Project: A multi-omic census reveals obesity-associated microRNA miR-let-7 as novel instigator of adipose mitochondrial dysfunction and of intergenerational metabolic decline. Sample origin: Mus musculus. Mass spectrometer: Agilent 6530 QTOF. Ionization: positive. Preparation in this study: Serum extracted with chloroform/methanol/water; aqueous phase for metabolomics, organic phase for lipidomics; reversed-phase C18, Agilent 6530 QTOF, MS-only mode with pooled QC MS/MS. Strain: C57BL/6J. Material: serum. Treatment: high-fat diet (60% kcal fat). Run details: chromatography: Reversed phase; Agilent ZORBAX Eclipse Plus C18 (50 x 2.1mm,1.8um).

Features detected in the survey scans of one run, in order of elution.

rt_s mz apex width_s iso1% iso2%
285 130.051 7.4e2 2 - -
285 354.192 6.8e2 2 - -
285 270.044 1.3e3 2 - -
285 116.977 9.2e2 5 - -
286 373.105 3.0e3 2 - -
286 204.122 1.6e3 2 - -
286 785.719 1.3e3 1 149 -
286 310.166 9.1e2 2 - -
286 178.121 7.0e2 4 - -
286 460.170 1.6e3 2 - -
286 297.151 1.3e3 2 - -
286 318.134 1.0e3 1 - -
286 461.161 1.4e3 2 - -
286 61.007 1.2e3 2 - -
287 144.982 2.2e3 19 - -
287 255.120 1.1e3 2 - -
287 223.989 8.3e2 6 - -
287 123.045 7.6e2 2 - -
287 679.126 1.4e3 3 - -
287 145.045 8.4e2 6 - -
287 330.201 1.9e3 3 - -
287 358.270 1.5e3 2 - -
287 801.433 1.4e3 2 - -
287 377.058 1.2e3 3 - -
288 165.091 2.8e3 2 - -
288 209.118 2.5e3 2 - -
288 143.035 2.4e3 6 - -
288 125.001 2.3e3 2 - -
288 979.191 2.0e3 2 47 30
288 1017.144 2.0e3 3 46 -
288 427.135 1.6e3 2 - -
288 988.512 1.0e3 2 - -
288 98.985 9.4e2 8 - -
288 1007.183 7.7e2 2 - -
288 173.025 2.8e3 3 - -
288 689.084 2.3e3 2 44 -
288 147.080 2.1e3 2 - -
288 941.235 1.6e3 2 - -
288 676.662 1.5e3 2 100 -
288 1027.095 1.4e3 2 53 -
288 420.154 1.4e3 2 - -
288 1025.476 1.3e3 2 87 -
288 972.184 1.3e3 2 - -
288 963.224 1.3e3 2 43 -
288 943.229 1.3e3 2 - -
288 1011.137 1.2e3 2 50 -
288 666.101 1.1e3 2 - -
288 665.100 1.0e3 2 - -
288 169.028 9.6e2 3 - -
288 105.045 9.2e2 2 - -
288 378.017 8.7e2 2 - -
288 103.055 8.2e2 3 - -
288 122.057 4.2e3 3 - -
288 296.150 4.0e3 2 - -
288 417.129 3.9e3 2 - -
288 349.064 3.1e3 2 - -
288 957.208 1.7e3 2 74 -
288 1001.183 1.0e3 2 50 -
288 402.015 1.0e3 3 - -
288 249.112 9.7e2 3 - -
288 165.036 8.8e2 3 - -
288 143.105 7.7e2 3 - -
289 367.032 9.5e2 2 - -
289 172.131 7.8e2 3 - -
289 737.317 8.4e2 1 96 -
290 635.626 2.9e3 3 62 -
290 631.299 2.3e3 3 - -
290 963.432 1.6e3 3 83 -
290 833.383 1.5e3 2 - -
290 406.203 1.2e3 2 - -
290 262.119 9.9e2 2 - -
290 616.964 7.6e2 2 - -
290 598.968 2.0e3 3 107 -
290 281.174 1.6e3 2 - -
290 480.965 1.5e3 2 - -
290 624.645 1.3e3 3 - -
290 481.217 1.3e3 2 - -
290 473.478 1.2e3 2 - -
290 640.280 1.1e3 2 - -
290 959.430 7.1e2 2 147 -
290 971.420 6.9e2 2 116 -
291 966.427 1.5e3 3 80 -
291 908.935 1.6e3 3 119 -
291 461.155 2.1e3 2 - -
291 483.138 1.6e3 1 - -
291 439.177 1.1e3 2 - -
291 132.103 7.1e2 2 - -
292 655.995 1.1e3 3 95 -
292 860.548 1.9e3 2 55 -
292 860.798 1.7e3 3 - -
292 965.182 1.5e3 3 - -
292 860.425 1.5e3 2 109 -
292 1006.502 1.2e3 3 - -
292 964.906 1.1e3 3 - -
292 860.667 2.7e3 2 - -
292 245.139 2.7e3 2 - -
292 860.906 1.8e3 2 - -
292 818.740 1.5e3 2 184 -
292 166.087 1.1e3 2 - -
292 274.181 9.1e2 2 - -
292 819.743 9.0e2 1 - -
292 986.470 7.4e2 2 - -
292 120.079 7.4e2 5 - -
293 938.590 1.3e3 2 - -
293 955.177 7.8e2 2 - -
293 773.748 6.8e2 2 - -
293 417.128 4.0e3 2 26 -
293 354.155 2.9e3 2 - -
293 915.719 2.1e3 2 - -
293 915.585 2.0e3 2 - -
293 916.011 1.7e3 2 - -
293 1041.336 1.2e3 2 - -
293 714.344 1.2e3 2 - -
293 954.892 9.4e2 2 - -
293 116.071 3.0e3 2 - -
293 647.279 1.0e3 1 - -
293 505.181 9.9e2 1 - -
293 627.344 7.1e2 3 - -
294 981.756 3.6e3 3 - -
294 1004.336 2.3e3 2 - -
294 392.259 1.0e3 2 - -
294 174.113 1.0e3 2 - -
295 389.076 2.2e3 5 28 -
295 745.196 8.0e2 4 - -
296 755.147 7.1e2 3 - -
296 247.110 1.9e3 3 - -
297 137.132 1.4e3 4 - -
298 1021.630 6.8e2 3 - -
298 968.302 1.6e3 2 - -
298 936.476 9.5e2 2 - -
298 968.700 2.0e3 2 - -
298 807.581 1.1e3 3 - -
298 969.098 9.2e2 3 - -
299 968.502 1.7e3 4 - -
299 968.901 1.6e3 3 - -
299 206.083 1.1e3 2 - -
299 807.254 1.8e3 4 - -
299 461.155 1.4e3 1 - -
299 807.091 1.1e3 3 136 -
299 1021.218 9.4e2 3 - -
299 157.999 6.7e2 3 - -
299 304.174 2.3e3 1 - -
299 326.156 1.4e3 3 - -
299 1021.363 9.3e2 3 - -
299 1021.507 9.1e2 3 - -
300 483.198 1.1e3 2 - -
300 505.180 1.4e3 2 - -
301 77.039 1.5e3 3 - -
301 843.204 3.5e3 2 38 -
301 827.238 2.7e3 2 38 19
301 125.000 2.4e3 3 - -
301 449.065 2.1e3 4 25 -
301 122.056 1.6e3 6 - -
301 844.204 1.2e3 3 - -
301 225.036 9.0e2 2 - -
301 169.027 8.5e2 2 - -
301 845.831 2.1e3 3 - -
301 337.162 1.3e3 3 - -
301 217.049 7.7e2 2 - -
302 423.199 3.4e3 2 - -
302 845.622 2.2e3 1 - -
302 440.115 9.9e2 2 - -
302 867.368 3.7e3 2 59 20
302 114.068 7.5e2 6 - -
303 455.084 7.9e2 5 - -
303 673.231 7.2e2 3 - -
303 354.156 6.7e2 1 - -
303 505.181 1.5e3 2 - -
303 158.003 9.3e2 5 - -
304 171.103 1.2e3 2 - -
305 100.077 1.4e3 8 - -
305 260.165 1.2e3 2 - -
305 499.114 1.0e3 2 - -
305 943.281 7.8e2 1 49 -
305 722.714 7.8e2 2 82 -
305 937.275 3.3e3 2 - -
305 493.093 2.7e3 2 - -
305 124.999 2.5e3 2 - -
305 931.257 2.4e3 2 - -
305 165.091 1.1e3 3 - -
305 77.039 1.0e3 2 - -
305 169.028 8.9e2 2 - -
305 939.284 6.7e2 2 - -
305 915.284 1.6e3 2 - -
306 330.132 3.0e3 2 - -
306 972.948 1.0e3 2 82 -
306 971.018 1.2e3 2 - -
306 972.703 1.0e3 4 90 -
307 873.726 8.8e2 2 - -
307 986.263 8.3e2 3 103 -
309 1009.349 2.7e3 3 50 19
309 500.224 1.3e3 3 - -
309 506.436 9.7e2 2 - -
309 1025.325 7.1e2 2 - -
310 537.118 1.7e3 2 26 -
310 543.139 1.3e3 2 - -
311 185.116 1.6e3 2 - -
311 537.124 1.0e3 1 - -
311 163.133 3.3e3 2 - -
311 107.071 1.0e3 3 - -
